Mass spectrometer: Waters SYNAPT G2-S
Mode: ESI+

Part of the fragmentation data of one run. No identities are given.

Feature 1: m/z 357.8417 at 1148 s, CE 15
mz,Int.
161.068,88.9
183.992,33.3
190.830,30.9
200.939,28.4
206.902,70.4
224.913,100.0
230.857,30.9
236.849,35.8
244.815,34.6
246.878,29.6
251.824,34.6
254.844,87.5
280.804,29.6
281.795,33.3
298.796,29.6
309.790,34.6
340.840,39.7
340.852,33.7

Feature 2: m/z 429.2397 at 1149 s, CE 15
mz,Int.
119.034,85.4
136.064,100.0
159.065,64.5
185.030,43.8
206.901,72.9
255.856,47.9
283.801,45.8
286.755,58.3
292.902,45.8
298.807,91.7
299.798,75.0
308.806,47.9
326.793,62.5
341.761,45.8
343.757,58.3
351.194,50.0
386.801,56.2
408.768,47.9

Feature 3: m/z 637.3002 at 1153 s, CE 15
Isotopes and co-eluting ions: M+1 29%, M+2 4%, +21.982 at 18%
mz,Int.
190.091,56.2
201.026,43.8
283.203,81.2
300.805,41.7
367.742,43.8
389.853,47.9
416.446,47.9
480.232,70.8
501.654,54.2
501.715,47.9
512.773,58.3
514.702,50.0
529.692,50.0
552.063,62.5
552.738,100.0
570.787,56.2
598.821,62.5
601.654,83.3

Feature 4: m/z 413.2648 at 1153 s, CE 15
mz,Int.
182.987,46.9
204.835,100.0
205.158,53.1
229.861,64.1
248.888,43.8
265.807,44.5
265.815,56.0
267.801,56.2
272.789,75.0
276.801,50.0
296.006,45.3
323.820,57.8
327.805,70.3
329.812,46.9
333.786,45.3
355.804,60.9
386.887,54.7
413.263,46.4

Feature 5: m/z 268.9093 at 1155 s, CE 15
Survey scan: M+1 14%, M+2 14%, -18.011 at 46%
mz,Int.
110.974,55.2
112.903,58.6
126.091,96.5
128.058,57.3
141.898,51.7
144.922,62.1
176.881,75.9
188.833,48.3
192.861,58.1
192.867,78.3
196.252,62.1
198.933,96.5
209.875,69.6
222.916,68.2
233.854,75.9
250.894,82.8
251.879,75.9
252.953,100.0

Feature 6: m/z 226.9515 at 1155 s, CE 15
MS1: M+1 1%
mz,Int.
123.388,100.0
149.909,34.1

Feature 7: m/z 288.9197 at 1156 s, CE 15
mz,Int.
119.966,52.3
134.903,64.6
136.062,66.7
151.915,55.4
160.919,67.6
172.855,50.7
172.863,100.0
186.858,46.1
193.873,61.4
211.871,52.3
212.078,80.0
213.873,58.4
214.826,86.1
217.840,67.7
229.870,86.1
235.267,58.4
236.870,52.3
245.150,61.5

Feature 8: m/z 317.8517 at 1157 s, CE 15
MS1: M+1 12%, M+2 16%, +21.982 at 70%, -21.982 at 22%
mz,Int.
132.909,36.4
175.837,30.9
176.937,32.7
189.867,30.9
198.900,30.9
201.908,92.7
205.001,34.5
209.836,100.0
210.014,29.1
219.867,34.5
229.863,32.7
232.829,30.9
233.834,40.0
254.888,30.9
256.847,49.1
273.829,32.7
285.828,94.5
298.082,36.4

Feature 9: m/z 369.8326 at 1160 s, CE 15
mz,Int.
132.991,71.9
136.062,33.3
143.042,31.6
151.010,38.6
172.941,59.7
173.096,42.1
190.841,31.6
197.085,45.6
198.867,36.8
246.817,47.4
248.836,42.1
256.958,59.7
270.848,100.0
272.807,40.4
293.795,43.8
294.801,45.6
299.926,40.4
332.862,54.4

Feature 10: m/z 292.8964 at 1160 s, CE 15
mz,Int.
109.874,48.8
116.934,53.7
132.904,48.5
136.059,68.2
143.037,53.7
159.190,100.0
172.863,78.0
180.902,73.2
192.871,46.3
197.050,41.5
202.910,58.5
212.858,70.8
218.869,63.4
222.893,46.3
227.884,46.3
232.832,54.6
258.888,43.9
269.804,48.8

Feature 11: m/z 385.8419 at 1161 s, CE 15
mz,Int.
124.903,42.6
128.036,48.1
158.921,62.9
182.789,44.4
184.889,70.4
244.796,40.7
248.886,46.3
254.839,53.7
257.854,50.0
257.887,44.4
264.805,59.3
277.840,100.0
280.075,48.1
282.812,66.7
293.830,42.6
300.842,48.1
301.840,46.3
323.826,100.0

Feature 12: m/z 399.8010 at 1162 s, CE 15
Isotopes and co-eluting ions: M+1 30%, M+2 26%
mz,Int.
178.080,60.9
254.849,69.6
266.867,58.7
284.915,56.5
293.807,65.2
295.849,65.2
296.991,100.0
297.787,95.7
299.851,69.6
314.841,63.0
318.760,50.0
320.753,82.6
323.810,50.0
326.798,62.6
326.804,83.0
340.823,52.2
351.772,54.3
357.809,50.0

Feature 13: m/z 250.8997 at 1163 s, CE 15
mz,Int.
136.061,81.2
149.905,71.9
170.929,96.9
171.118,90.6
196.804,100.0
249.119,56.2

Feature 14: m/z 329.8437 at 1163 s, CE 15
mz,Int.
137.091,27.3
148.092,27.3
175.835,43.7
179.934,31.6
191.850,43.7
207.830,25.1
217.839,29.2
217.844,30.2
231.839,45.8
240.831,27.3
241.848,29.5
249.831,100.0
270.853,57.9
276.808,36.0
287.851,38.2
294.799,28.4
294.868,30.6
312.217,37.1

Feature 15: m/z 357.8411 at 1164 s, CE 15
mz,Int.
118.088,25.9
136.061,22.5
162.911,49.4
176.065,39.3
206.902,100.0
238.888,32.6
246.834,39.3
269.951,23.6
277.835,73.0
280.840,66.3
294.828,36.5
294.837,38.8
295.841,33.7
297.852,40.5
300.972,34.8
322.826,47.2
323.177,29.2
342.737,24.7

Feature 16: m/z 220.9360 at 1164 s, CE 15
mz,Int.
132.921,100.0
207.447,75.0

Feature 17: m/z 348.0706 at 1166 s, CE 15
mz,Int.
136.062,84.5
137.065,35.7
144.930,31.0
169.993,46.4
192.956,51.2
204.831,81.4
204.838,80.1
222.840,41.7
248.829,34.7
249.831,100.0
256.846,29.8
258.867,59.5
265.830,29.8
270.835,33.3
305.837,32.2
307.870,45.2
309.794,59.5
311.834,42.8

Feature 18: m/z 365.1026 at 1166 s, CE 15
mz,Int.
127.888,22.2
156.888,22.2
169.905,30.6
203.051,63.9
204.836,30.6
204.858,36.1
212.880,43.1
216.872,25.0
220.876,30.6
237.879,27.6
261.009,26.4
265.802,26.4
267.794,30.6
283.820,26.4
286.949,40.3
289.839,100.0
293.794,33.3
305.855,50.0

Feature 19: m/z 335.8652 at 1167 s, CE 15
mz,Int.
142.074,100.0
180.903,31.8
204.830,78.8
206.897,57.6
211.925,43.9
212.909,45.5
217.190,48.5
218.869,57.6
228.871,40.9
234.978,33.3
250.840,33.3
253.839,34.8
253.875,42.4
259.835,45.5
272.857,39.4
279.105,78.8
294.104,54.5
310.980,48.5

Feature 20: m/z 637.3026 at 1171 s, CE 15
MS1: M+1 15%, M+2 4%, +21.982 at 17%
mz,Int.
215.077,57.1
220.933,47.6
298.101,54.8
315.036,52.4
349.786,47.6
364.794,100.0
366.904,47.6
369.191,83.3
372.093,81.0
440.046,76.2
462.198,71.4
474.855,64.3
510.692,54.8
512.678,54.8
516.680,59.5
561.327,50.0
569.758,81.0
621.635,52.4

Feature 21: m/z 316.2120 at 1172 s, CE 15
mz,Int.
124.991,39.0
160.931,45.4
173.832,100.0
181.875,41.5
188.858,80.5
191.824,51.2
207.828,53.7
224.038,61.0
238.870,36.6
240.891,70.8
251.854,48.8
254.843,46.3
256.820,41.5
256.878,68.3
262.870,78.0
277.825,75.6
287.848,70.8
295.866,51.2

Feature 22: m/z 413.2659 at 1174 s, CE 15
mz,Int.
180.920,55.1
189.014,59.2
190.896,51.0
204.834,51.0
209.872,46.9
247.870,44.9
262.788,44.9
265.815,100.0
266.800,75.5
286.848,49.0
294.771,46.9
301.143,59.2
302.805,93.9
305.836,46.9
342.423,57.1
355.817,46.9
357.804,61.2
370.775,46.9

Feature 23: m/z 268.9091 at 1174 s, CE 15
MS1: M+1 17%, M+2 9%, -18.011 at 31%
mz,Int.
115.983,42.5
136.904,35.1
160.888,42.5
194.884,27.7
208.926,42.5
209.876,31.4
226.759,35.1
228.890,29.5
231.907,32.8
252.939,80.9
252.953,100.0

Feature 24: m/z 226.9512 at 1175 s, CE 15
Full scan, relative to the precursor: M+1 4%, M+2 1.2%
mz,Int.
212.068,100.0

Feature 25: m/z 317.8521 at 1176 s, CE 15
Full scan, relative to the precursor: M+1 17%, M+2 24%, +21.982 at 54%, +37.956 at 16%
mz,Int.
106.973,50.0
111.098,39.4
180.923,39.6
181.065,48.3
189.870,36.2
193.840,36.2
199.960,37.9
204.891,100.0
215.826,46.6
232.040,44.8
232.906,41.4
235.908,36.2
236.871,37.9
238.888,44.8
254.841,36.2
259.828,37.9
265.838,36.2
286.792,37.9

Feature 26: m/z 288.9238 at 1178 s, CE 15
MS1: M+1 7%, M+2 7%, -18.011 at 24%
mz,Int.
129.022,28.5
144.867,36.2
150.917,27.0
159.867,30.2
162.874,30.2
175.027,31.7
189.017,33.3
209.871,38.1
211.833,100.0
211.871,38.1
212.864,36.5
212.881,72.6
213.889,23.8
233.114,27.0
233.126,41.3
250.189,31.7
254.867,47.6
275.780,25.4

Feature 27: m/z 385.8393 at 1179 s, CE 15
mz,Int.
140.065,40.9
144.930,29.2
181.100,39.7
225.039,35.1
235.837,28.1
252.903,24.5
254.843,30.4
256.846,100.0
260.788,40.9
276.793,62.0
290.866,42.1
291.840,38.6
294.798,25.7
317.849,26.9
323.817,28.1
328.885,24.5
329.804,29.2
339.819,54.9

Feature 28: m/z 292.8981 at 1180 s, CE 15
mz,Int.
118.920,89.7
128.875,51.3
144.865,48.7
148.064,51.3
150.910,48.7
169.859,76.9
171.859,59.0
173.892,43.6
198.829,41.0
208.887,56.4
211.883,87.2
215.997,69.2
227.884,38.5
228.900,51.3
234.829,41.0
250.839,59.0
255.881,100.0
261.849,43.6

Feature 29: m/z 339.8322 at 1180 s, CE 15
mz,Int.
189.855,34.5
192.834,63.6
193.841,34.5
208.840,47.3
208.859,36.4
212.868,61.8
224.911,43.6
228.775,45.5
232.855,89.1
250.825,100.0
254.840,40.0
257.849,36.4
262.776,38.2
263.753,47.3
280.838,50.9
306.817,38.2
322.135,52.7
329.735,60.0

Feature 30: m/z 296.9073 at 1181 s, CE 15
mz,Int.
118.931,26.3
145.897,21.3
155.909,22.3
163.879,27.3
164.874,23.3
171.861,100.0
172.104,22.3
189.871,62.9
194.869,18.2
203.859,19.2
207.878,18.2
208.935,29.3
209.871,41.5
211.070,18.2
211.886,19.2
234.138,18.2
238.887,24.3
255.874,48.1

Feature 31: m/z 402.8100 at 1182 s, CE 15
mz,Int.
110.095,60.4
173.078,58.2
250.926,62.8
261.236,79.1
264.800,100.0
267.812,53.5
280.750,72.1
295.811,48.8
296.812,48.8
297.283,72.1
315.067,58.2
318.861,46.5
320.220,60.4
329.798,53.5
342.825,96.9
346.853,46.5
347.807,51.2
356.865,46.5

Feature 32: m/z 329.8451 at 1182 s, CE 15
mz,Int.
147.996,34.6
178.917,21.4
208.845,22.1
212.041,19.1
212.842,19.9
215.847,19.1
219.868,25.8
224.816,19.1
230.883,22.8
232.833,100.0
242.893,24.3
248.830,39.0
268.839,19.1
269.847,30.9
270.855,36.8
271.184,17.7
274.804,23.6
288.851,47.1

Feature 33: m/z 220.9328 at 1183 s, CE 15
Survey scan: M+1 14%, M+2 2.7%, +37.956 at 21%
mz,Int.
122.069,100.0
187.850,100.0

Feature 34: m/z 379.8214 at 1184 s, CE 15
mz,Int.
102.995,46.1
163.912,56.1
182.910,74.2
203.829,78.2
222.818,46.1
227.817,58.1
238.891,64.2
239.161,48.1
244.797,100.0
244.818,48.1
276.260,62.2
276.856,46.1
286.053,66.2
286.794,46.1
290.818,60.2
298.787,50.1
303.813,78.2
355.823,50.1

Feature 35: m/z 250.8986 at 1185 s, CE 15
mz,Int.
132.905,100.0
133.913,62.5
134.918,51.9

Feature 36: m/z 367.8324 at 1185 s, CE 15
mz,Int.
144.865,53.4
148.907,53.9
186.830,48.7
189.870,100.0
189.978,66.7
190.940,56.4
207.879,38.5
245.140,89.7
247.844,43.3
249.826,48.7
254.891,41.0
260.861,76.9
263.821,66.7
264.798,58.2
274.061,51.3
286.851,53.9
289.843,92.3
304.805,66.7

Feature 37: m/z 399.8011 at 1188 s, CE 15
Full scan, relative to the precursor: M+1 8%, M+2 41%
mz,Int.
174.881,55.9
190.833,49.1
206.894,62.7
218.894,47.5
240.870,66.1
249.799,54.2
251.864,42.4
262.807,55.9
262.959,49.1
265.798,45.8
268.865,96.6
281.795,66.1
316.106,45.8
318.860,100.0
321.798,44.1
328.797,44.1
335.823,54.2
357.181,50.8

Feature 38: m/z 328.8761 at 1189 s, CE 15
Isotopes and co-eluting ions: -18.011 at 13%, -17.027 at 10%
mz,Int.
173.836,35.7
194.877,38.6
195.881,58.6
214.916,38.6
217.837,37.1
218.846,54.3
233.834,70.0
248.832,44.7
249.827,91.4
265.884,42.8
267.843,35.7
268.331,47.1
269.838,68.6
270.851,100.0
272.851,57.1
287.852,73.6
288.846,90.0
289.846,82.9

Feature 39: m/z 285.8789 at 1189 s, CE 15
mz,Int.
128.872,28.9
144.866,16.4
175.118,27.7
190.827,21.9
192.870,27.9
194.866,17.3
209.869,39.6
209.876,100.0
210.877,32.9
211.878,28.9
212.870,42.4
212.905,25.0
220.845,18.3
223.220,29.8
227.882,51.9
228.884,23.0
240.859,27.9
251.903,22.1

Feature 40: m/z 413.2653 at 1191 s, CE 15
mz,Int.
107.058,44.4
164.151,47.2
217.859,76.4
218.894,31.9
234.053,37.5
246.789,31.9
255.852,31.9
260.760,62.5
264.767,43.1
327.956,33.3
334.794,40.3
334.888,79.2
336.059,36.1
340.836,34.7
344.838,33.3
352.814,31.9
404.783,36.1
413.268,100.0

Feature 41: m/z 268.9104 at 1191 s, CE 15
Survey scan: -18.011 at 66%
mz,Int.
140.911,43.2
162.934,64.8
168.921,59.5
190.846,45.9
190.915,40.6
195.911,43.2
198.854,37.8
203.878,48.7
209.875,100.0
226.909,40.6
227.885,54.1
248.901,43.2

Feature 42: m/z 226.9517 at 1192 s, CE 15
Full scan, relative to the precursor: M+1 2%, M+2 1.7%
mz,Int.
118.920,62.9
123.043,70.3
142.072,62.7
146.032,100.0
167.917,55.6

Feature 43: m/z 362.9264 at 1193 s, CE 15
mz,Int.
148.120,77.5
152.054,49.0
164.928,38.8
172.864,75.5
185.875,46.9
219.173,38.8
228.906,44.9
248.808,44.9
249.830,42.8
252.850,79.6
257.841,44.9
265.829,40.8
274.806,42.8
281.846,57.1
287.848,59.2
295.807,100.0
306.988,63.3
322.747,69.4

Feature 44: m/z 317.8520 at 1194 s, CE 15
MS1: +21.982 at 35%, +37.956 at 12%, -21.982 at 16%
mz,Int.
134.075,30.9
180.894,61.0
191.829,21.5
191.839,43.1
194.870,100.0
198.856,23.9
210.841,22.7
211.871,20.3
215.827,29.9
215.985,34.7
218.873,25.1
230.849,31.1
232.834,53.9
236.807,21.5
254.873,28.7
272.880,29.9
273.081,50.2
284.948,33.5

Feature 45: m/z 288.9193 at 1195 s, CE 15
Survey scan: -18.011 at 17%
mz,Int.
112.038,50.4
132.904,76.6
189.881,40.4
189.984,68.1
200.850,68.1
202.895,55.3
206.899,76.6
206.906,70.2
211.861,44.6
211.867,62.9
211.877,100.0
227.892,80.9
227.956,38.3
228.891,53.2
232.832,83.0
247.881,40.4
249.874,44.7
258.130,53.2

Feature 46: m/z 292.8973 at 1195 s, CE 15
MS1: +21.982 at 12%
mz,Int.
171.856,52.9
182.917,44.1
184.912,64.7
190.831,58.8
201.044,47.9
201.051,62.5
206.899,52.9
213.879,52.4
218.836,64.7
218.891,82.4
233.904,91.2
237.830,50.0
238.874,73.5
240.887,58.8
241.923,76.5
255.872,50.0
274.733,100.0
274.854,55.9

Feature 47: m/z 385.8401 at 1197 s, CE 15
mz,Int.
105.070,97.9
106.076,41.8
112.924,36.4
137.962,34.5
184.920,100.0
222.910,38.2
222.943,40.0
242.866,47.3
249.825,74.3
249.833,50.3
261.024,41.8
265.803,69.1
276.831,52.7
286.788,41.8
294.799,36.4
318.810,47.3
331.133,45.5
337.838,43.6

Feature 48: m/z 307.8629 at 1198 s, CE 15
mz,Int.
141.057,6.8
156.013,5.0
156.072,5.0
156.076,24.5
157.079,4.6
189.865,4.2
192.870,4.4
207.875,8.5
209.874,100.0
210.869,11.0
210.877,9.1
210.883,9.1
227.884,10.6
231.866,4.2
250.898,22.2
250.905,13.7
268.906,6.7
281.866,4.4

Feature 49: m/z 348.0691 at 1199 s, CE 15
mz,Int.
126.930,84.6
128.895,23.1
136.064,38.5
161.091,21.7
204.834,100.0
204.940,26.6
225.889,18.9
246.828,30.8
249.836,25.2
266.733,23.8
266.829,32.9
271.835,31.1
271.850,20.2
275.807,18.9
293.008,22.4
311.829,29.0
311.838,28.3
340.283,19.6

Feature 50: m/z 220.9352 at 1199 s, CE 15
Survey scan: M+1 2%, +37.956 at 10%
mz,Int.
113.910,64.0
135.186,100.0
166.952,64.0

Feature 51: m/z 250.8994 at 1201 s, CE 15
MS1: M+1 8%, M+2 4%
mz,Int.
124.945,35.9
149.908,84.6
152.922,35.9
154.062,100.0
155.825,76.9
170.915,48.7
178.813,69.2
194.906,66.7
196.913,79.1
201.940,53.5
210.988,74.4
224.089,41.0

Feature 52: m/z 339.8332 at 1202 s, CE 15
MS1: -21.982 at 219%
mz,Int.
119.075,51.0
132.904,54.9
135.054,40.6
147.040,56.9
175.971,43.1
181.867,66.7
198.831,51.0
199.872,78.4
207.890,62.7
208.853,66.6
220.868,66.7
230.836,51.0
233.835,62.7
233.859,60.8
252.886,43.1
264.800,100.0
264.877,43.1
276.826,43.1

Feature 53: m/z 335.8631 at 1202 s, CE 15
mz,Int.
116.920,31.1
131.909,38.9
138.912,33.3
142.055,33.3
154.171,51.1
170.889,43.3
171.859,66.7
189.865,32.2
196.882,65.6
202.830,35.5
220.895,48.9
224.914,100.0
254.903,27.8
264.908,31.1
269.804,33.3
272.859,33.3
299.147,51.1
302.194,28.9

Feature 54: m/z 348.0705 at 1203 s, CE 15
mz,Int.
114.918,31.5
132.903,14.2
136.063,77.2
139.999,13.2
183.821,12.2
202.838,36.1
204.827,13.3
204.836,100.0
208.060,13.7
213.846,28.0
235.054,16.3
237.828,12.7
239.940,21.9
248.828,38.6
249.837,17.8
253.133,16.8
311.832,13.7
335.190,13.2

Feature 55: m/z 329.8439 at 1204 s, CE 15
mz,Int.
111.890,43.8
132.901,47.9
135.006,42.2
146.097,57.5
206.873,57.5
209.875,73.6
232.828,45.2
232.844,43.8
240.876,53.4
249.833,49.3
268.870,50.7
269.838,67.1
270.851,73.0
271.846,54.8
284.808,46.6
287.848,100.0
292.876,53.4
309.846,45.2

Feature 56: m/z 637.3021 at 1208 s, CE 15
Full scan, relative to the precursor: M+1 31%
mz,Int.
222.006,77.4
300.806,48.4
317.345,35.5
328.910,41.9
332.200,41.9
357.832,35.5
372.929,40.3
404.347,100.0
441.725,33.9
454.798,37.1
459.224,48.4
459.761,35.5
525.723,43.6
536.695,38.7
550.842,77.4
573.666,40.3
575.688,37.1
633.450,35.5

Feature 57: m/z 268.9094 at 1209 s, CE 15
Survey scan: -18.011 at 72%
mz,Int.
120.949,35.7
133.065,66.7
152.901,73.8
161.916,76.2
182.927,54.8
185.859,42.9
185.894,42.9
188.098,92.9
192.868,81.0
210.884,100.0
227.882,40.5
232.857,71.4
248.898,50.0
250.248,45.2

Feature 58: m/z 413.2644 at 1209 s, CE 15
mz,Int.
133.051,36.6
156.890,36.6
164.931,59.1
193.889,40.8
243.822,49.3
246.772,38.0
265.807,100.0
280.816,43.7
309.794,50.7
342.804,39.4
345.823,56.3
352.804,70.4
366.419,52.1
378.763,57.8
390.987,43.7
395.729,45.1
397.774,38.0
413.262,81.7

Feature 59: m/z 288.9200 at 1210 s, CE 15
mz,Int.
102.106,100.0
121.049,42.1
144.870,80.7
144.930,43.8
153.824,33.3
173.934,57.9
175.876,40.4
185.188,35.1
188.842,38.6
189.862,42.1
209.869,84.2
210.872,64.9
211.900,45.6
212.871,45.7
220.846,59.7
224.914,50.9
230.849,35.1
268.850,36.8

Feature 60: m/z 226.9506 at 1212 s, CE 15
mz,Int.
113.340,56.0
133.912,96.0
149.911,100.0
156.887,76.0
